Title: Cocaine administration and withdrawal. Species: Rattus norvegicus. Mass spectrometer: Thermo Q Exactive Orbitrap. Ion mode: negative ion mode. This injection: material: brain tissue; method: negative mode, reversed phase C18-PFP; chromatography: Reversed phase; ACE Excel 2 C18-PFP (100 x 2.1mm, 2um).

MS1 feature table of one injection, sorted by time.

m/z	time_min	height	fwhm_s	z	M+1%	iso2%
386.9	0.74	8.7e4	3	-	-	-
166.0	0.75	2.0e5	2	-	-	-
158.1	0.75	6.6e4	2	-	-	-
375.1	0.75	5.7e4	2	-	-	-
408.1	0.78	4.5e4	3	1	20	-
253.1	0.78	9.1e5	3	1	10	5
507.0	0.78	7.5e4	2	1	18	-
427.0	0.79	8.9e4	2	1	17	3
503.1	0.81	1.6e6	2	1	18	5
677.1	0.81	2.2e5	2	1	24	6
341.1	0.81	6.7e4	2	1	20	-
548.9	0.81	6.6e4	2	1	26	10
256.2	0.81	4.6e4	2	1	18	-
389.1	0.82	1.6e5	2	1	17	5
266.1	0.84	6.0e4	2	1	23	7
116.0	0.84	2.4e5	2	1	7	1
222.1	0.84	4.1e4	2	1	12	12
179.0	0.85	1.4e5	2	1	8	-
665.0	0.86	8.2e5	2	1	25	7
304.1	0.86	1.4e5	2	1	12	8
151.0	0.87	2.2e5	2	1	9	1
382.1	0.87	7.7e4	2	1	19	3
817.0	0.87	7.3e4	2	1	42	12
235.0	0.87	7.1e4	2	-	-	-
386.9	0.87	4.2e4	2	1	17	-
415.2	0.90	1.5e5	3	1	17	5
862.1	0.93	1.2e5	2	1	46	14
196.1	0.94	3.2e5	2	1	11	1
393.1	0.94	5.5e4	2	1	19	4
283.1	0.95	1.1e5	2	1	11	3
201.1	0.95	5.8e4	3	1	11	5
181.0	0.99	1.5e5	2	1	7	-
192.0	1.00	2.0e5	2	1	11	2
148.0	1.00	6.0e4	5	-	-	-
827.1	1.02	1.1e6	5	1	31	10
349.2	1.02	6.1e4	3	1	16	7
151.0	1.04	5.5e5	2	1	8	5
979.0	1.04	1.2e5	3	1	44	18
405.1	1.04	4.7e4	2	1	21	9
357.1	1.05	6.9e4	4	1	15	12
122.0	1.08	7.2e4	2	1	8	-
183.0	1.08	5.6e4	6	-	-	-
299.1	1.12	4.4e4	3	-	-	-
989.1	1.18	1.2e6	2	1	36	14
135.0	1.19	7.9e4	2	1	7	-
180.0	1.20	8.4e4	3	1	12	2
168.0	1.20	7.0e4	2	1	13	-
447.0	1.24	7.0e4	3	1	21	4
223.0	1.25	4.2e5	3	1	12	2
206.1	1.25	4.3e4	3	1	14	-
242.1	1.26	7.1e4	2	-	-	-
236.1	1.33	1.0e5	2	1	11	3
385.2	1.33	6.4e4	2	1	22	5
130.0	1.34	2.9e5	2	1	7	1
737.3	1.34	1.0e5	2	-	-	-
344.1	1.34	5.7e4	2	1	19	-
818.4	1.35	3.3e5	2	1	25	-
738.0	1.35	4.3e4	3	-	-	-
278.1	1.36	1.8e5	2	1	12	6
557.1	1.36	1.0e5	2	1	25	5
899.4	1.36	3.6e5	2	1	27	5
981.1	1.36	1.3e5	2	-	-	-
980.4	1.37	3.0e5	2	-	-	-
318.0	1.37	1.5e5	2	1	12	9
521.9	1.38	8.5e4	1	1	18	5
194.1	1.38	4.7e4	2	1	18	-
438.0	1.38	6.9e4	2	1	22	10
243.0	1.39	1.5e6	2	1	11	1
133.0	1.39	7.9e5	2	1	8	-
486.9	1.39	5.7e5	2	1	19	6
111.0	1.39	3.5e5	2	-	-	-
377.1	1.39	6.8e4	2	1	17	-
289.0	1.39	5.9e4	2	1	15	3
130.0	1.40	4.9e5	2	1	7	-
393.1	1.40	8.1e4	2	1	22	16
220.1	1.40	5.3e4	2	1	9	-
374.0	1.40	4.5e4	2	1	21	-
462.0	1.41	9.0e4	2	1	21	-
218.1	1.42	1.4e6	2	1	10	-
437.0	1.42	3.3e5	2	1	20	3
204.0	1.44	8.2e4	2	1	13	9
232.1	1.44	6.0e4	2	1	12	8
257.1	1.44	4.3e4	2	1	14	3
501.2	1.45	5.4e4	2	1	23	9
384.2	1.46	8.8e4	2	1	22	-
247.1	1.46	1.1e5	2	1	12	7
236.1	1.46	4.3e4	2	1	12	9
243.1	1.47	4.7e4	2	1	23	-
443.2	1.49	2.4e5	2	1	25	8
314.2	1.49	8.3e4	2	1	19	-
283.1	1.49	1.8e5	2	1	12	8
216.0	1.50	4.3e4	2	1	12	-
405.2	1.52	3.1e5	2	1	15	4
811.0	1.52	5.4e4	3	-	-	-
673.1	1.53	1.5e5	2	1	31	8
802.8	1.54	4.2e5	1	1	35	8
275.1	1.54	3.3e5	2	1	13	4
267.0	1.54	3.4e6	2	1	13	2
535.0	1.54	6.1e5	1	1	23	5
208.1	1.54	8.9e4	2	1	10	-
135.1	1.54	4.5e4	2	1	9	-
802.2	1.54	4.5e4	2	-	-	-
697.1	1.55	8.1e4	1	1	30	9
429.2	1.56	1.6e5	2	1	16	3
380.2	1.57	2.0e5	2	1	16	3
283.1	1.57	1.4e5	3	-	-	-
284.1	1.58	7.5e4	2	1	16	7
259.1	1.58	6.1e4	2	1	17	-
282.1	1.59	9.7e5	2	-	-	-
412.1	1.59	1.0e5	2	1	23	10
565.0	1.59	9.4e4	2	1	22	-
203.0	1.59	7.9e4	2	1	22	8
848.0	1.59	7.1e4	2	1	45	-
251.1	1.61	6.3e4	1	1	13	-
344.1	1.64	5.0e4	2	1	23	-
157.0	1.64	6.6e4	2	1	9	-
210.1	1.64	4.4e4	2	1	16	-
437.3	1.65	8.6e4	2	1	23	-
933.4	1.67	8.1e4	2	1	45	13
250.1	1.67	5.9e4	2	-	-	-
395.1	1.68	6.1e4	2	1	18	8
400.2	1.68	4.4e4	3	1	23	-
369.1	1.69	1.0e5	2	1	22	26
238.1	1.70	1.7e5	2	1	17	-
400.2	1.72	4.5e4	2	1	21	-
410.2	1.72	4.3e4	2	-	-	-
362.2	1.73	4.4e4	2	-	-	-
267.0	1.75	2.5e5	2	1	12	7
416.1	1.75	9.5e4	2	1	17	10
279.1	1.75	6.9e4	2	1	25	-
535.0	1.75	5.5e4	2	1	27	17
426.2	1.76	4.5e4	2	1	27	-
369.2	1.78	1.3e5	2	1	21	5
585.0	1.79	6.1e5	2	1	22	6
292.1	1.79	5.8e5	2	1	13	2
207.0	1.79	8.1e4	2	-	-	-
584.4	1.79	5.3e4	3	-	-	-
395.2	1.80	8.8e4	2	1	17	11
233.0	1.82	7.6e5	2	1	10	7
243.1	1.82	4.3e4	2	1	18	-
296.1	1.83	8.0e4	2	1	18	-
352.1	1.85	8.4e4	2	1	19	8
272.1	1.86	4.6e4	2	1	15	-
411.1	1.87	8.4e4	2	1	17	8
499.2	1.88	1.0e5	2	1	27	10
453.3	1.89	1.3e5	2	1	29	5
172.1	1.89	1.0e6	2	1	9	1
171.3	1.90	1.1e5	3	-	-	-
245.2	1.90	5.5e4	2	1	16	-
311.1	1.91	4.3e4	2	1	23	12
549.2	1.92	4.8e4	2	1	30	-
164.0	1.92	7.5e5	2	1	11	1
369.1	1.92	4.7e4	2	1	27	12
368.2	1.93	7.5e4	2	-	-	-
274.0	1.94	5.5e5	2	1	12	6
217.0	1.95	1.3e5	2	1	12	8
222.0	1.96	2.4e5	2	1	14	-
178.1	1.96	4.6e4	2	1	17	14
680.3	1.99	6.0e4	3	1	38	12
345.2	2.01	1.4e5	2	1	18	6
313.1	2.02	8.0e4	2	1	16	-
173.0	2.04	1.1e5	2	1	16	23
235.1	2.04	6.8e4	2	1	14	-
258.1	2.05	2.4e5	2	1	15	7
518.2	2.05	5.2e5	2	1	20	5
777.0	2.05	1.3e5	2	1	29	11
337.1	2.05	4.8e4	2	1	16	10
680.3	2.07	5.0e4	2	1	42	9
188.0	2.10	5.4e5	2	1	12	2
326.1	2.10	1.5e5	3	1	18	6
515.0	2.10	8.9e4	2	1	23	7
144.1	2.10	6.5e4	2	1	12	-
376.9	2.10	5.5e4	2	1	20	-
363.2	2.11	1.3e5	2	1	16	-
518.2	2.12	7.7e4	2	1	22	-
712.3	2.13	2.4e5	3	-	-	-
683.0	2.13	7.5e4	2	1	29	14
874.9	2.13	7.2e4	2	1	44	16
356.1	2.14	2.7e6	2	1	19	3
712.9	2.14	1.8e6	2	1	31	8
353.2	2.14	8.9e4	2	1	14	-
208.1	2.14	2.8e6	2	1	14	2
564.9	2.14	7.2e5	2	1	29	8
722.0	2.14	2.0e5	2	1	37	12
564.1	2.14	1.5e5	2	-	-	-
395.2	2.14	5.9e4	2	1	26	-
194.1	2.14	5.4e4	2	1	15	6
417.1	2.15	4.8e5	2	1	29	6
207.2	2.15	3.4e5	2	-	-	-
416.3	2.15	2.3e5	2	-	-	-
648.4	2.15	4.5e4	2	1	66	24
365.1	2.16	4.2e5	2	1	17	4
573.9	2.16	1.7e5	2	1	38	8
412.1	2.16	3.4e5	2	1	24	5
568.9	2.16	1.2e5	1	1	40	7
559.9	2.16	1.0e5	2	1	24	-
411.2	2.16	9.3e4	2	-	-	-
638.3	2.16	4.1e4	2	1	44	-
203.1	2.17	2.4e6	2	1	12	1
407.1	2.17	7.6e5	2	1	20	3
